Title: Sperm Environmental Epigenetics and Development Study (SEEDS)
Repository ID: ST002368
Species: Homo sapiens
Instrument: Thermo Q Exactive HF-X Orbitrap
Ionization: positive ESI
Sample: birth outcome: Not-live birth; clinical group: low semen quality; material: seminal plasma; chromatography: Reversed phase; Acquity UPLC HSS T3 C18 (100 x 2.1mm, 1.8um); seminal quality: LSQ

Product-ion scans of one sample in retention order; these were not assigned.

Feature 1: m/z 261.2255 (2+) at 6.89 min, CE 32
55.0546[92];58.0654[234];83.0857[137];84.0807[260];98.0966[85];112.1123[430];113.1156[49];129.1394[47];174.1383[211];174.9740[55]
193.6625[48];202.6672[1000];203.1685[213];211.1809[400];211.6828[92];219.0150[41];221.1539[147];243.7079[88];252.2203[62];252.7117[616]
253.2130[178];261.2259[828];276.1988[43];293.2210[180];364.2954[41];393.3126[99];464.3841[54]

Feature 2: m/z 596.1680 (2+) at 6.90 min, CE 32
83.0605[19];84.0444[88];84.0804[44];86.0965[122];101.0708[14];102.0550[45];110.0715[144];120.0808[14];129.0660[16];129.1024[59]
130.0484[30];131.1186[14];136.0759[155];147.0767[44];149.0288[14];159.0919[14];185.1656[16];195.0802[18];203.1037[26];213.0860[15]
215.1402[19];223.1086[25];226.1245[12];231.1009[22];235.1447[59];251.1095[16];263.1397[19];591.5277[25];596.1697[1000];714.7226[14]
1140.8657[16];1169.3556[222];1170.3363[145]

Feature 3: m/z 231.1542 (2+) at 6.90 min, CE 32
55.0549[60];71.0857[58];72.0809[508];84.0805[249];84.9602[88];98.0960[71];99.0804[51];109.0891[74];112.1126[76];129.1392[69]
144.9996[55];148.1113[186];150.1090[166];157.1172[262];164.1064[232];166.1224[47];170.9146[58];171.0124[74];172.1419[70];178.1249[63]
183.9127[111];185.0060[81];190.1409[53];198.9843[75];199.0227[115];199.1463[845];199.6477[254];203.0166[84];205.1663[124];208.1536[98]
214.1697[1000];217.0325[274];217.9549[60];223.1745[328];374.2736[53];391.2959[599]

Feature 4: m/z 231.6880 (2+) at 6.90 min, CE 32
55.0546[55];71.0857[46];72.0808[606];84.0807[224];84.9597[53];85.0287[156];98.0965[90];99.0803[53];112.1116[99];129.1393[65]
143.0697[83];143.1011[47];148.1125[175];150.1097[125];157.1181[216];164.1054[158];173.0811[59];183.9128[277];199.0225[76];199.1465[670]
199.6486[131];199.9430[88];201.9242[67];203.0165[45];205.1644[124];208.1506[77];213.9589[73];214.1694[1000];214.6717[219];217.0334[129]
217.9539[149];223.1756[277];223.6782[95];343.2353[61];391.2953[602];392.2881[119]

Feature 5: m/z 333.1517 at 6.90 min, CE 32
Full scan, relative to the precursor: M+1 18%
58.0646[28];84.0803[67];100.9485[21];112.1117[67];218.8680[28];287.1925[19];300.0543[22];315.1935[37];324.2413[30];333.1512[1000]

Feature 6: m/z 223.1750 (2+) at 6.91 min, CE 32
207.0325[70];214.1696[85];225.0430[1000];226.0437[55];227.0217[100]

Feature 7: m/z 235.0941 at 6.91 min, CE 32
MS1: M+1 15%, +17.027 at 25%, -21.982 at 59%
84.9597[348];148.8496[125];189.0445[233];207.0579[189];220.9872[265];235.0975[1000]

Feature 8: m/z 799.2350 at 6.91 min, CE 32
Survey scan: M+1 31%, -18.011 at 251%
84.0446[462];86.0970[624];110.0717[988];129.1028[455];207.1121[721];230.1499[308];799.2305[1000]

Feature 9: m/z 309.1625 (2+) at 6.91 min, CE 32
55.1524[230];84.0448[343];84.0815[323];84.9386[231];102.0547[446];110.0715[624];116.0849[259];143.9500[234];155.1600[245];156.0774[588]
180.1008[283];190.8723[496];208.8837[857];218.8673[813];220.8835[255];236.8774[388];249.1036[358];258.8651[254];262.8944[1000];263.9001[240]
297.1825[295];302.8083[275];593.4960[255]

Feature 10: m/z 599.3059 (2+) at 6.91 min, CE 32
84.0450[431];84.0811[221];86.0966[1000];90.0487[107];101.0717[217];102.0559[193];110.0717[866];120.0817[333];129.0663[203];129.1030[424]
130.0492[221];136.0758[313];147.0776[171];159.0481[435];177.0583[214];185.1649[251];207.1142[539];229.1163[153];240.0968[237];244.0945[216]
261.0625[228];335.1069[148];355.1262[379];361.8863[128];468.2245[164];486.2161[166];531.2078[116];536.2404[136];652.3447[145]

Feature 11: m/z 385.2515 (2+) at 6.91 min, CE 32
84.0812[419];98.0966[577];158.0830[269];176.0934[567];200.4930[210];221.1511[305];302.8007[397];316.2312[1000];316.7259[530];367.2437[938]
368.4169[324];376.2459[944];376.7500[409];740.8767[280]

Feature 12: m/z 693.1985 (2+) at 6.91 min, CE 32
101.0705[23];110.0712[117];112.1335[14];120.0808[38];124.8848[14];129.1020[65];130.0500[43];136.0762[37];147.0753[37];159.0480[24]
195.0836[19];223.1062[23];302.7695[30];500.8663[15];648.3043[15];678.3164[22];682.3247[34];682.5750[42];682.8205[33];693.1893[1000]
790.3873[18];1169.2603[18];1345.3571[32];1363.4082[190];1364.3804[79]

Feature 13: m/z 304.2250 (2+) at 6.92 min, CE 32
58.0654[160];72.0805[19];84.0809[183];85.0283[24];98.0965[40];112.1122[243];129.1383[24];195.6783[18];258.1780[60];258.6764[19]
264.7105[43];273.7174[38];282.2285[21];286.7067[115];287.2100[35];295.2206[54];295.7123[448];296.2139[150];304.2247[1000];417.3108[19]
479.3075[54]

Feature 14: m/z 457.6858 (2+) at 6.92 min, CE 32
72.0811[71];84.0812[45];86.0964[304];88.0394[98];110.0712[300];129.1030[51];141.1018[87];156.1023[125];183.1127[51];201.1235[1000]
202.1266[64];253.0951[78];350.1197[43];482.1545[50];686.2455[171];687.2587[58]

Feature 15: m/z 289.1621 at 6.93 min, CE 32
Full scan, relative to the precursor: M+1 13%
84.0807[6];112.1114[6];242.9285[8];289.1624[1000]

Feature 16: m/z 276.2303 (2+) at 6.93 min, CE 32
55.0543[203];58.0656[471];83.0870[136];84.0806[845];84.9607[170];95.0854[283];98.0967[206];112.1124[886];131.0348[454];133.0174[210]
191.0602[500];201.6617[592];210.1754[234];229.0718[167];231.0902[477];235.1597[287];236.8747[185];242.7028[353];244.1671[279];244.6642[200]
249.1009[1000];251.7052[398];252.2117[211];258.7113[358];260.2164[357];261.8978[200];262.9849[210];267.7147[749];291.2090[193]

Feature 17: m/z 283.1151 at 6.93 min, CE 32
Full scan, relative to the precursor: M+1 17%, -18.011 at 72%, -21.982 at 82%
84.0809[461];89.0602[384];197.8910[358];209.0789[1000];217.2276[392];265.0999[463];268.9266[412];268.9823[730];279.7552[373]

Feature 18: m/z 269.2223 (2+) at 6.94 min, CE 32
51.0952[104];58.0652[151];71.8492[106];72.6795[115];72.9318[107];84.0809[273];112.1119[372];113.5330[97];123.0418[653];129.1382[348]
137.7531[93];147.8974[105];181.0831[1000];203.2232[179];206.1876[136];210.1744[109];251.1981[128];251.7035[116];260.2090[177];260.7119[179]
263.5970[107];269.2223[298];457.3829[115]

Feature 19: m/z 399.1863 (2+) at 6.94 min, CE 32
58.2832[162];64.2249[175];101.6052[206];103.0391[473];265.0685[251];279.0872[1000];313.1211[190];323.9268[179];356.1207[476];382.1006[323]
469.4335[186]

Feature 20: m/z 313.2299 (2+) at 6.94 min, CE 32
84.0809[61];91.0544[292];112.1134[61];149.0240[156];186.1235[53];281.0499[228];283.0313[111];295.7127[64];296.2177[51];297.0475[87]
299.0617[1000];300.0615[100];304.2262[145];304.7281[70]

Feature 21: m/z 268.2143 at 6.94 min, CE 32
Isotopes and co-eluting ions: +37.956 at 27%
84.0809[504];112.1126[1000];123.0419[334];129.1399[580];181.0852[431];259.7087[553];268.2148[453]

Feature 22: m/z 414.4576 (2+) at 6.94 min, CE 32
89.0593[302];110.0717[583];110.8642[257];113.9539[306];127.8342[299];192.0320[288];218.8657[333];238.1034[302];301.1406[338];302.1461[474]
349.5818[310];375.4243[1000];375.9208[414];442.7738[281]

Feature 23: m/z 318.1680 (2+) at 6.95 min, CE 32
69.9602[113];86.3813[110];110.0719[392];112.1120[155];117.3822[109];159.0768[281];202.8718[112];218.8684[200];220.8824[143];221.1047[115]
230.1124[167];249.0976[177];284.1397[237];315.1884[132];387.3765[111];437.2351[1000];438.2312[179]

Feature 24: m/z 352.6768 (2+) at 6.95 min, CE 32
75.7937[559];110.0708[560];112.1121[1000];123.6057[571];159.6454[624];338.9171[595];401.9915[657]

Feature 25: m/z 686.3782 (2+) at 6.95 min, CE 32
101.0710[638];102.0551[195];129.1024[794];130.0502[263];147.0768[522];185.1651[1000];209.0916[152];212.1022[207];213.0884[171];213.1595[519]
226.1193[455];231.0981[287];241.0821[175];242.1508[198];243.1437[301];259.0916[196];275.1713[440];297.1557[161];341.2204[281];360.1402[194]
372.1833[144];389.2144[331];443.2310[167];460.2525[678];559.3227[319];571.3007[334];580.3067[277];672.4088[151];677.3729[240];677.8735[153]
686.3831[244];801.4484[183];912.4982[140];930.5005[176];1031.5400[379];1159.6012[176]

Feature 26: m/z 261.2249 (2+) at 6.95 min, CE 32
55.0548[71];58.0654[284];75.0916[38];81.0702[50];83.0856[123];84.0809[294];98.0965[107];112.1122[482];113.1158[58];129.1392[84]
173.1306[51];174.1388[167];174.9733[92];193.6635[43];201.6602[45];202.1627[157];202.6673[740];203.1707[145];210.6748[87];211.1804[280]
211.6831[47];215.1762[55];219.0159[56];221.1539[94];224.1819[40];237.0276[44];243.2075[44];243.7100[106];252.2092[281];252.7116[696]
253.2131[175];261.2255[1000];276.1943[38];293.2244[124];393.3063[102];464.3811[36]

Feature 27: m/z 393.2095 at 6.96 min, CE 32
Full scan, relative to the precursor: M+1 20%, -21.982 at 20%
392.9700[7];393.2096[1000];393.3996[6];393.4495[7]

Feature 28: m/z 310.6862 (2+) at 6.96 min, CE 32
64.5289[62];65.6393[72];72.0814[88];84.0446[281];96.9378[68];110.0731[135];130.0500[463];205.6465[86];208.8820[129];215.7850[95]
218.8684[104];219.1658[137];225.0447[91];233.1654[209];241.0386[80];247.1618[282];247.6638[104];256.1673[343];256.6705[136];264.6831[129]
264.8760[120];270.1667[192];284.8811[119];287.6825[452];288.1855[133];293.1709[82];296.9195[184];310.6832[1000];336.2534[188];456.2917[109]

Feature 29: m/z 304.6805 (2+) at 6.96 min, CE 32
58.0654[374];75.0915[58];81.0699[47];84.0445[353];84.0809[523];85.0284[90];98.0968[114];112.1122[623];113.1146[43];129.1392[58]
130.0506[143];202.8710[50];218.8703[117];220.8865[44];255.1532[84];258.1764[150];258.6797[64];259.1396[130];264.1605[99];264.7127[96]
273.7182[77];286.7083[244];287.1530[160];295.2222[124];295.7145[1000];296.2155[397];296.7157[80];398.2712[43];417.3086[52];434.2878[70]
435.3177[47];461.3026[102];479.3099[338];480.3139[98];550.3878[58]

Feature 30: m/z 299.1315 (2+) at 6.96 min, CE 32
55.0548[50];58.7660[32];72.0808[632];130.0654[53];212.5960[59];226.5950[169];227.0969[45];258.0153[35];265.0202[82];267.0174[54]
281.0510[399];283.0451[175];285.0282[115];299.1344[1000];301.0598[712];323.1417[39];351.1352[77];369.1469[100];480.1729[50];498.1861[194]

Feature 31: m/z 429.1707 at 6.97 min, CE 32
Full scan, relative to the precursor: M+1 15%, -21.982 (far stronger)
84.0813[59];102.0547[33];128.0694[38];129.1030[42];147.1144[24];215.9230[32];257.1154[31];285.1064[39];302.7525[33];424.4732[27]
429.1700[1000]

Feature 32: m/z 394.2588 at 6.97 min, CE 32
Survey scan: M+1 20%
137.0836[12];138.0917[79];139.0993[32];152.1072[165];178.1242[17];234.1511[9];264.1591[23];376.2482[38];394.2634[1000]

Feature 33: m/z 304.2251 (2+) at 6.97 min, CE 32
58.0654[143];84.0443[70];84.0810[200];98.0958[41];112.1123[254];113.1154[19];129.1382[26];130.0498[37];195.6763[18];218.8692[36]
220.8824[25];236.1794[21];255.1546[34];258.1780[44];264.1610[29];264.7136[38];267.1932[19];273.7196[38];282.2293[24];286.7091[88]
287.1544[22];287.2147[31];295.2208[64];295.7133[401];296.2128[147];304.2255[1000];417.3109[21];461.2976[40];479.3098[101];480.3154[23]
550.3825[21]

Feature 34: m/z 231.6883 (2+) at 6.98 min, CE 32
72.0811[743];84.0817[216];84.9595[156];85.0290[674];100.1135[111];112.1121[152];133.0600[179];143.0713[340];144.9971[113];148.1129[258]
150.1097[162];157.1177[182];164.1080[207];171.0137[125];173.0817[258];183.9129[1000];185.0065[162];185.9279[169];188.9256[140];198.9850[116]
199.0224[296];199.1466[691];199.6496[198];199.9441[264];201.9234[320];203.0178[215];208.1555[116];213.9585[259];214.1706[835];214.6732[249]
216.9214[113];217.0333[552];217.9521[485];223.1762[500];226.1182[114];391.2942[604]

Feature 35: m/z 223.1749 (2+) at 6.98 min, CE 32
207.0325[64];225.0432[1000];226.0438[55];227.0220[97]

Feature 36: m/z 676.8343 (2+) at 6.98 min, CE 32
110.0715[284];120.0802[49];129.1020[123];136.0753[67];157.0974[199];166.0610[78];167.0833[62];185.0926[134];195.0877[66];197.1293[97]
204.1352[201];207.1241[102];217.1109[61];224.1040[97];235.1188[243];311.1355[60];329.1468[76];341.1930[155];351.1774[78];420.2361[104]
438.2460[387];439.2479[61];448.2180[48];555.7717[80];556.2687[70];564.7750[830];565.2770[378];585.3101[92];667.8347[110];668.3284[62]
676.8339[1000];800.4062[113];887.4266[55];944.4546[113];1031.4998[156];1032.4811[59]

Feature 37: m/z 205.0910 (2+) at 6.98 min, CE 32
84.9598[54];102.9482[35];127.9561[127];128.9999[45];139.0524[36];141.9361[42];144.9944[34];145.9668[185];146.0607[49];149.0243[84]
159.9462[103];161.0657[109];163.9781[74];172.9861[168];175.0002[33];177.0425[34];177.9566[214];183.0782[188];186.9994[79];188.0699[128]
190.9964[729];191.9716[267];205.0905[1000];209.0067[32]

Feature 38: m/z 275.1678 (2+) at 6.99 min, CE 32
77.0463[62];84.0809[135];102.1073[59];110.0717[99];130.0874[106];206.1613[106];220.1567[394];229.1624[502];243.1608[277];252.1651[1000]
252.6660[304];257.1852[242];260.8984[310];266.1643[78];275.1660[583];452.9074[65]

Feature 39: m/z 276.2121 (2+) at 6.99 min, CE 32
55.0541[152];58.0654[473];83.0860[143];84.0807[860];95.0855[324];98.0961[191];110.7210[120];112.1126[1000];129.1384[352];186.2719[154]
195.2141[129];201.6604[284];203.2248[198];218.8688[193];220.6568[190];221.1613[228];229.6628[312];235.1554[233];244.1621[282];244.6975[334]
251.7020[156];252.6654[642];253.2161[288];258.6939[462];260.2166[250];267.2130[188];267.7021[700];268.2154[226];302.7650[147]

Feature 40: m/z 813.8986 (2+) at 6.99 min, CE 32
119.0818[948];129.1018[178];136.0764[400];147.0769[238];159.0472[195];195.0766[384];210.1121[195];212.1025[183];227.0678[215];230.1137[1000]
244.0929[367];245.0763[530];261.1178[211];328.1147[210];345.1400[668];358.1586[447];373.1383[189];471.2420[196];474.1805[357];569.2558[263]
587.2684[425];647.2963[219];665.3068[192];682.3370[218];700.3449[321];732.3342[212];774.3317[202];799.4108[423];804.8914[201];805.3871[199]
810.3489[432];811.3553[188];828.3749[248];873.4153[174];909.4295[374];1022.5253[189]
